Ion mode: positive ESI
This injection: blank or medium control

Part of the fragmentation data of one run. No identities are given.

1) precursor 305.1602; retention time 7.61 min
big peaks [30-100%]: 305.1584
mid-size peaks [10-30%]: 303.1321
small peaks [0-10%]: 135.0057, 167.9950, 193.0161, 267.1805, 270.9342, 303.2356

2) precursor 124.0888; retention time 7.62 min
big peaks [30-100%]: 124.0867
small peaks [0-10%]: 83.0639, 107.0540

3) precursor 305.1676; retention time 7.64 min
big peaks [30-100%]: 80.9450, 185.9442, 218.0844, 259.0565, 281.0851

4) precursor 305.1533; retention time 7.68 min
big peaks [30-100%]: 305.1559
small peaks [0-10%]: 82.0727, 115.0765, 193.0123, 207.8825, 260.0664

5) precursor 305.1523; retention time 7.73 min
big peaks [30-100%]: 107.0710, 120.9846, 184.8893, 190.0563, 192.9915, 200.8539, 247.0246, 303.1517, 303.1880

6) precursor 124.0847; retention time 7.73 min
big peaks [30-100%]: 124.0865
mid-size peaks [10-30%]: 84.0448
small peaks [0-10%]: 95.0500

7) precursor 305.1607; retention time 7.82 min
big peaks [30-100%]: 124.0871, 179.1722, 199.1010, 220.9324, 264.1471, 283.0336, 303.1513

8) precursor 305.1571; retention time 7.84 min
big peaks [30-100%]: 305.1600
mid-size peaks [10-30%]: 303.1454
small peaks [0-10%]: 149.0670, 214.8743, 259.0659, 262.9019

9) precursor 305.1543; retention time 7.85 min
big peaks [30-100%]: 305.1555
mid-size peaks [10-30%]: 303.1365
small peaks [0-10%]: 90.9758, 172.0926, 184.8924, 297.0551, 303.1067

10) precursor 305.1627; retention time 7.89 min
big peaks [30-100%]: 80.9482, 210.8175, 289.1754
mid-size peaks [10-30%]: 303.1280

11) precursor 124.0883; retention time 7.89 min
big peaks [30-100%]: 124.0856
small peaks [0-10%]: 116.9652

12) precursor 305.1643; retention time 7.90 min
big peaks [30-100%]: 90.0885, 101.0598, 124.0733, 167.9988, 184.9046, 190.9022, 264.1551, 303.1407, 303.1940

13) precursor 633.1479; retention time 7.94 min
big peaks [30-100%]: 633.1483
small peaks [0-10%]: 80.9470, 129.0156, 185.2372, 223.0727, 225.0518, 268.0151, 282.0985, 284.0449, 286.0051, 287.0101, 291.2293, 299.0771, 300.0626, 309.2650, 312.9193, 357.0545, 373.0965, 399.3080, 409.3383, 435.1980, 445.3593, 447.1159, 447.1722, 545.0439, 569.8056, 596.9364, 600.1718, 604.2284, 627.2552, 628.3317, 631.3572, 631.4705

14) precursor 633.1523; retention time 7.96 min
big peaks [30-100%]: 633.1508
small peaks [0-10%]: 167.0544, 168.0512, 192.9148, 223.0686, 224.0240, 224.0741, 225.0411, 227.0476, 249.1073, 250.9569, 268.0008, 281.0514, 285.0090, 303.0620, 311.0246, 325.1380, 357.0656, 357.1051, 359.0397, 363.0291, 371.1074, 372.1100, 373.0996, 374.0801, 390.8092, 429.0827, 447.1422, 539.3858, 553.4005, 596.6856, 609.9747, 617.5436, 618.5266, 629.4525, 631.4264

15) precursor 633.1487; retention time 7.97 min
big peaks [30-100%]: 633.1510
small peaks [0-10%]: 80.9448, 184.8893, 188.1055, 223.0608, 225.0613, 226.0422, 226.0783, 229.0698, 267.0498, 267.3338, 283.1135, 284.8052, 287.8553, 298.0816, 303.0470, 328.9965, 331.0740, 341.3074, 346.8431, 350.9882, 355.0707, 357.0695, 358.0591, 366.8848, 371.1123, 372.1027, 373.0437, 373.1039, 374.0479, 374.1050, 442.9562, 460.2315, 490.9918, 500.9922, 631.3632

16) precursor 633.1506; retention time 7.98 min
big peaks [30-100%]: 633.1520
small peaks [0-10%]: 138.9064, 140.9743, 216.1970, 217.0972, 225.0641, 257.9550, 285.0313, 297.1682, 298.0845, 301.0634, 301.1356, 320.9631, 321.2404, 357.0570, 358.0596, 371.0923, 372.0918, 373.1073, 373.2281, 374.0788, 414.8731, 422.3597, 447.1147, 449.1500, 477.3648, 498.8893, 505.1046, 516.9919, 519.0061, 523.0297, 571.7086, 620.2802, 631.5853

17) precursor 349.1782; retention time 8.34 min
big peaks [30-100%]: 132.9763, 140.9741, 190.9037, 287.0065, 345.7460, 347.1675, 347.2152

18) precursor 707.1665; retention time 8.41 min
big peaks [30-100%]: 707.1660
small peaks [0-10%]: 135.0032, 137.1079, 155.0629, 167.0568, 225.0697, 226.0520, 240.0776, 268.9780, 282.0499, 285.0098, 285.8181, 287.0057, 292.3091, 292.9744, 297.0848, 299.0515, 299.0844, 302.1614, 357.0737, 363.0212, 371.1006, 371.1602, 372.0829, 372.1399, 373.0958, 374.0910, 447.1106, 448.1002, 515.2235, 552.6769, 558.3645, 569.0706, 569.4286, 622.7211, 705.5133

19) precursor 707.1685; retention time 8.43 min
big peaks [30-100%]: 707.1691
small peaks [0-10%]: 116.0625, 123.0414, 139.0542, 151.1092, 207.0855, 225.0432, 227.0361, 284.0084, 286.0083, 294.2043, 295.1521, 296.0928, 297.0957, 299.0523, 355.0490, 357.0644, 358.0710, 360.0261, 371.1028, 372.0635, 372.0947, 373.1029, 395.2246, 429.0834, 434.0993, 445.1213, 449.2268, 464.6878, 465.0648, 505.1108, 521.7172, 540.3037, 653.1418, 703.5014, 703.8589

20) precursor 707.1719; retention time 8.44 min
big peaks [30-100%]: 707.1677
small peaks [0-10%]: 109.0663, 215.9919, 225.0497, 227.0065, 256.1581, 269.9902, 272.1139, 284.0306, 292.2941, 297.0874, 299.0739, 300.0615, 307.1689, 309.2783, 317.0853, 327.3487, 331.9897, 335.1262, 355.0720, 356.0874, 357.0736, 368.7566, 369.8025, 371.1039, 372.0941, 385.7786, 389.1981, 431.0750, 432.0831, 523.2617, 527.7511, 583.1691, 605.5434, 705.0396, 705.5588

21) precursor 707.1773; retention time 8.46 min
big peaks [30-100%]: 125.0746, 169.0844, 203.0553, 215.0864, 221.0809, 223.0643, 226.0405, 243.1296, 251.1284, 265.0430, 269.9631, 271.1102, 273.0197, 274.2834, 299.0550, 330.9904, 340.7750, 342.0317, 342.7733, 357.0663, 370.9641, 371.1106, 372.1031, 373.0941, 374.1024, 439.0063, 447.1582, 494.8004, 537.1575, 541.2177, 616.6740, 622.0114, 622.7248

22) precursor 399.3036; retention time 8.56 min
big peaks [30-100%]: 399.3095
mid-size peaks [10-30%]: 378.0043, 387.0081
small peaks [0-10%]: 115.9621, 185.8907, 242.8515, 248.9176, 251.9569, 284.8241, 354.7718, 397.2910, 397.3130, 397.3469

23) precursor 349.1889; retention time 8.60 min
big peaks [30-100%]: 349.1878
mid-size peaks [10-30%]: 347.1666
small peaks [0-10%]: 111.1155, 113.0634, 225.1677, 283.8979, 291.1983, 303.8551, 341.0267

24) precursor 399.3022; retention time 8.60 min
big peaks [30-100%]: 83.0869, 131.0934, 169.0752, 182.8996, 183.9574, 190.8898, 207.0661, 247.9372, 259.1431, 275.2045, 333.2419, 333.9467, 342.2824, 342.7630, 361.0162, 367.9592, 374.8311

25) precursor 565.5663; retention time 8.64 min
big peaks [30-100%]: 282.2822, 310.3127, 565.5707
mid-size peaks [10-30%]: 246.8373, 281.2953, 283.2866, 309.3214, 353.2238
small peaks [0-10%]: 96.9253, 162.9174, 184.0313, 190.9009, 221.1514, 283.3238, 299.3072, 300.3184, 310.2105, 311.3448, 314.9239, 327.3447, 328.3412, 342.7699, 368.7634, 401.0230, 401.1568, 412.2425, 513.4399, 562.3941, 563.0105

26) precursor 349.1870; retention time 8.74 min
big peaks [30-100%]: 349.1840
mid-size peaks [10-30%]: 98.9820, 138.0943
small peaks [0-10%]: 159.1179, 244.0697, 277.0911, 288.1752, 329.8565, 331.1905, 347.1978

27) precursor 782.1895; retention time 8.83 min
big peaks [30-100%]: 782.1804
mid-size peaks [10-30%]: 100.0823, 239.9198, 605.8881
small peaks [0-10%]: 99.0855, 123.0797, 127.0767, 162.9956, 166.1326, 191.1460, 217.0978, 244.1668, 246.8393, 255.1841, 261.1394, 282.8163, 284.8104, 298.0828, 300.0677, 330.9383, 357.0666, 361.0457, 373.1011, 374.0967, 379.9852, 380.2089, 387.2591, 389.1105, 389.2556, 394.1685, 431.0634, 445.1096, 484.7065, 541.2722, 639.0734, 737.0400

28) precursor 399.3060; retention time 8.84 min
big peaks [30-100%]: 399.3104
mid-size peaks [10-30%]: 225.0959, 366.9982, 377.9958
small peaks [0-10%]: 80.9528, 123.0794, 155.0653, 190.8911, 231.0867, 251.1238, 269.9295, 354.8459, 360.9481, 368.0037, 397.1837

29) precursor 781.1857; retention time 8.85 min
big peaks [30-100%]: 781.1851
mid-size peaks [10-30%]: 371.0957, 372.1040
small peaks [0-10%]: 87.0430, 125.1262, 146.9144, 201.0457, 215.1583, 223.0666, 223.0875, 229.0720, 233.1093, 244.1494, 284.8105, 284.9987, 285.8202, 285.9937, 286.9998, 291.2255, 298.0746, 326.9822, 357.0619, 358.0620, 359.0228, 361.0400, 373.0485, 445.6817, 446.1164, 511.0555, 525.3595, 552.6485, 597.3735, 678.9962, 721.9064, 778.2371, 778.4746

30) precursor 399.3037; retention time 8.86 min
big peaks [30-100%]: 95.0863, 115.9582, 117.9576, 131.0678, 191.9039, 203.0529, 230.9869, 265.1124, 279.1732, 339.3386, 383.1608, 396.2349, 397.1679, 397.2891, 397.3991

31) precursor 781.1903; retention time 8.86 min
big peaks [30-100%]: 781.1857
mid-size peaks [10-30%]: 373.0840
small peaks [0-10%]: 87.0563, 117.0920, 119.0000, 137.0029, 157.1232, 159.1395, 169.0347, 218.9801, 241.0035, 243.9801, 269.0753, 285.0035, 291.2027, 299.0603, 301.0573, 340.0450, 340.9566, 342.7715, 355.0666, 356.9132, 357.0763, 359.0470, 361.0405, 371.0921, 445.1149, 447.1190, 447.1936, 447.3542, 526.0391, 552.8155, 566.9488, 569.6702, 661.6911, 676.0861

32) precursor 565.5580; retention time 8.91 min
big peaks [30-100%]: 282.2813, 310.3111, 565.5646
mid-size peaks [10-30%]: 283.2825
small peaks [0-10%]: 181.9513, 195.1712, 213.0126, 256.2691, 272.9206, 281.0830, 281.2993, 299.3030, 300.3051, 309.3156, 311.3109, 327.1062, 327.3333, 328.3323, 341.0809, 342.9802, 348.4282, 356.9237, 366.7359, 394.9214, 396.9734, 397.2153, 398.7292, 400.7299, 437.7993, 457.3680, 500.9506, 526.9850, 554.3635, 563.3904

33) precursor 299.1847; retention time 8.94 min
big peaks [30-100%]: 299.1804
mid-size peaks [10-30%]: 107.0639, 253.1798
small peaks [0-10%]: 115.9586, 177.1441, 184.8753, 189.1034, 254.2429, 279.1958, 283.1769, 297.0302

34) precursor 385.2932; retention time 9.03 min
big peaks [30-100%]: 385.2921
mid-size peaks [10-30%]: 383.2729, 383.3240
small peaks [0-10%]: 80.9493, 186.8868, 253.1058, 311.1935, 320.9104, 324.1983, 338.3311, 361.8203, 383.2057

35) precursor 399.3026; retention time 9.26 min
big peaks [30-100%]: 111.0476, 119.0875, 149.9861, 150.0941, 162.8979, 184.8869, 195.0230, 205.0641, 208.9178, 233.0647, 345.2679, 357.9736, 368.0072, 378.0089, 397.2458, 397.2905

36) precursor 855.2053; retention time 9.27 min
big peaks [30-100%]: 855.2069
mid-size peaks [10-30%]: 117.0907, 299.0584, 300.0619, 355.9336, 373.1005, 446.1238
small peaks [0-10%]: 87.0416, 119.1262, 167.0607, 191.9062, 195.1488, 201.9380, 207.0399, 209.1156, 217.1046, 284.7806, 286.0040, 350.1932, 353.1591, 356.0803, 357.0657, 357.1088, 359.0283, 359.0652, 365.2419, 367.2188, 371.0513, 371.0856, 371.1168, 414.1770, 431.1034, 447.1425, 563.0835, 794.5613, 832.4073

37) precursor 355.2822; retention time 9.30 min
big peaks [30-100%]: 355.2849
mid-size peaks [10-30%]: 353.2656
small peaks [0-10%]: 95.0127, 138.1022, 191.0330, 208.9091, 295.0170, 295.1242, 308.1468, 308.8902, 326.1581, 353.1822, 353.2097

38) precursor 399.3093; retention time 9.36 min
big peaks [30-100%]: 399.3105
mid-size peaks [10-30%]: 133.9784, 397.3071
small peaks [0-10%]: 115.9651, 139.0124, 149.9823, 165.1340, 169.9533, 184.8927, 186.9642, 190.8988, 223.1328, 228.1553, 231.0419, 262.9720, 271.1082, 299.0697, 327.2038, 333.9252, 340.6874, 341.2095, 347.9271, 353.8269, 376.9623, 388.0101, 397.1463

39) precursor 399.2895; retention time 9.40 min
big peaks [30-100%]: 82.9351, 115.9634, 117.0667, 117.9588, 151.1458, 165.1232, 175.1328, 178.1027, 185.8792, 190.8933, 197.1149, 198.0930, 208.8957, 233.0733, 262.1365, 336.0009, 347.0023, 352.8793, 368.1730, 371.2549, 387.0113, 397.2845, 397.3372

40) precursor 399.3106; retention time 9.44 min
big peaks [30-100%]: 399.3077
mid-size peaks [10-30%]: 378.0036, 397.2990
small peaks [0-10%]: 117.9583, 124.0871, 131.9743, 132.0679, 151.0809, 153.0568, 178.0760, 188.9628, 230.8737, 231.0525, 251.1663, 288.0793, 299.1525, 333.8350, 340.1605, 343.1009, 369.9987, 387.0135, 397.1781
